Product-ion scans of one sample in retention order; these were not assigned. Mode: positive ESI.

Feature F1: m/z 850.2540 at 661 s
445.1202|115 431.0845|66 430.0892|117 429.0899|213
373.0957|89 372.1016|111 371.1017|347 360.0324|78
359.0287|210 357.0678|196 356.0699|291 355.0697|1000
341.0168|124 300.0620|80 299.0633|197 285.0067|120
281.0498|141 223.0650|175

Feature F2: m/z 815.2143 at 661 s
416.0337|86 415.0354|152 359.0288|171 357.0658|122
356.0705|334 355.0690|1000 341.0190|122 300.0607|106
299.0608|424 285.0073|152 282.0535|104 281.0512|284
266.9970|99 239.0951|252 225.0406|120 221.0828|230
149.0441|247 147.0659|90

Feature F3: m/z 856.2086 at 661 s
856.2072|1000 447.1176|40 431.0862|72 430.0907|58
374.0989|56 373.0982|100 372.1005|57 360.0298|64
359.0247|39 358.0656|79 357.0678|221 356.0686|163
355.0708|238 301.0601|66 299.0629|42 281.0541|40
223.0619|74 190.9003|53

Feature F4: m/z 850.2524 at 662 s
445.1220|116 429.0884|206 373.0920|81 372.1008|121
371.1013|326 360.0302|86 359.0286|244 357.0671|224
356.0710|362 355.0706|1000 341.0171|170 299.0621|241
297.0824|76 285.0079|136 281.0493|135 266.9992|83
225.0425|85 223.0636|216

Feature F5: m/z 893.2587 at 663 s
430.0954|141 429.0888|300 415.0365|106 372.1007|100
371.1046|195 359.0271|230 357.0642|221 356.0712|377
355.0687|1000 343.0146|111 341.0214|178 300.0594|116
299.0629|225 281.0488|139 266.9988|127 223.0625|213
167.0535|131 149.0461|129

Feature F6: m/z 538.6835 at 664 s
453.7812|81 426.7969|64 408.7863|116 381.8002|75
379.7803|47 369.1848|55 365.1646|66 363.7877|82
355.0658|41 354.8128|61 318.7930|148 299.3069|197
283.2833|213 282.2794|1000 281.2913|132 190.9050|58
123.0415|54 73.0457|41

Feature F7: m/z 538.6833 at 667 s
536.6061|61 453.7917|60 426.7999|43 408.7852|104
363.7905|104 355.0681|44 336.7974|94 319.7998|50
318.7891|111 300.3078|83 299.3073|203 285.8258|59
285.0133|45 283.2841|194 282.2796|1000 281.2967|96
223.0685|46

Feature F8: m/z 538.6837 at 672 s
471.8031|66 453.7848|89 426.7879|70 408.7875|155
381.8016|104 371.1606|68 363.7928|170 355.0640|58
336.8044|154 318.7910|139 300.3105|70 299.3053|202
283.2838|283 282.2791|1000 281.2910|100 190.9042|62
181.0816|67 137.0945|61

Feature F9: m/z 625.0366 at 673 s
623.0319|182 622.0287|1000 558.0179|32 541.0087|14
540.0058|110 477.9893|42 475.9925|22 455.9867|21
415.9734|16 413.9763|15 393.9695|21 331.9544|11

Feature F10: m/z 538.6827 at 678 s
471.7983|95 453.7905|59 381.7965|57 371.1704|66
368.1762|41 363.7884|59 336.8004|44 318.7913|153
299.3046|189 299.0645|44 283.2820|192 282.2785|1000
281.2961|169 280.8635|52 280.2625|57 225.0446|42
221.1143|70 190.9024|44

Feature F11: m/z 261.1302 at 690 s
261.1293|1000 259.1158|67 192.8702|144 115.9647|132

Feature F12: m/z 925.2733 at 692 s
445.1193|97 430.0854|120 429.0893|337 373.0982|80
372.1017|147 371.1019|415 359.0307|326 357.0682|231
356.0715|276 355.0703|1000 341.0186|179 299.0619|220
297.0807|93 285.0099|177 281.0496|135 266.9973|104
239.0964|73 223.0623|151

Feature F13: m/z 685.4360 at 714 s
685.4362|1000

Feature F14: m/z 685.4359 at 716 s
685.4355|1000 559.5172|13

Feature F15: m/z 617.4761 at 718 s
615.5807|182 561.5230|57 560.5198|307 559.5179|1000
558.0161|112 541.0058|23 540.0065|277 477.9878|121
475.9955|75 457.9777|20 455.9879|47 415.9722|55
413.9766|62 393.9715|96 391.9782|18 351.9573|34
333.9540|20 331.9512|23

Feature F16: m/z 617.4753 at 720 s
615.5764|327 561.5280|73 560.5180|395 559.5181|1000
558.0149|278 540.0059|783 477.9915|332 475.9937|273
455.9832|124 415.9702|116 413.9746|127 393.9666|185
351.9579|118 349.9609|54 331.9561|77 289.9456|63
287.9520|67 269.9398|73

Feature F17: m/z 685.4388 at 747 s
685.4355|1000 683.6274|33 216.9207|76 123.0409|49
107.9680|37 64.9783|35

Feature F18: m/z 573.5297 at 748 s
573.5342|1000 286.9968|48 237.1100|46 184.8872|80
181.0816|46 137.0585|42 107.9666|99 80.9488|61

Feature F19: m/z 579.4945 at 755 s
579.4958|1000 577.3879|95 576.4138|55 247.1302|61
216.9214|98 207.1030|64 184.8916|91 175.0292|55
158.9638|157 140.9728|55 107.9689|97 82.9413|58

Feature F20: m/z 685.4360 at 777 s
685.4349|1000 284.8103|70 216.9235|97 184.8865|60
181.0802|93 175.0352|99 123.0399|65

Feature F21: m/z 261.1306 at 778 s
261.1298|1000 259.1124|53 161.0934|47

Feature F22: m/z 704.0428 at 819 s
645.0146|127 644.0104|1000 622.0190|47 603.0555|48
602.0172|118

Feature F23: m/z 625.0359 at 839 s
623.0320|182 622.0291|1000 558.0167|36 541.0089|15
540.0058|108 477.9892|42 475.9946|23 455.9868|22
415.9734|15 413.9760|15 393.9709|22 331.9539|12

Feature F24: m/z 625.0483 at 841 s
623.0391|177 622.0358|1000 558.0226|34 541.0157|16
540.0124|109 477.9948|42 476.0002|22 455.9932|21
415.9771|15 413.9829|14 393.9753|23 331.9568|12

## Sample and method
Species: Homo sapiens
MS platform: maXis
Preparation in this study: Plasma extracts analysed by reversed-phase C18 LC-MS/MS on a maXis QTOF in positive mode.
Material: blood plasma
Method: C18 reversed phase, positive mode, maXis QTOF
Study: ONR - Human-Plasma - QTOF
Tags: human, plasma
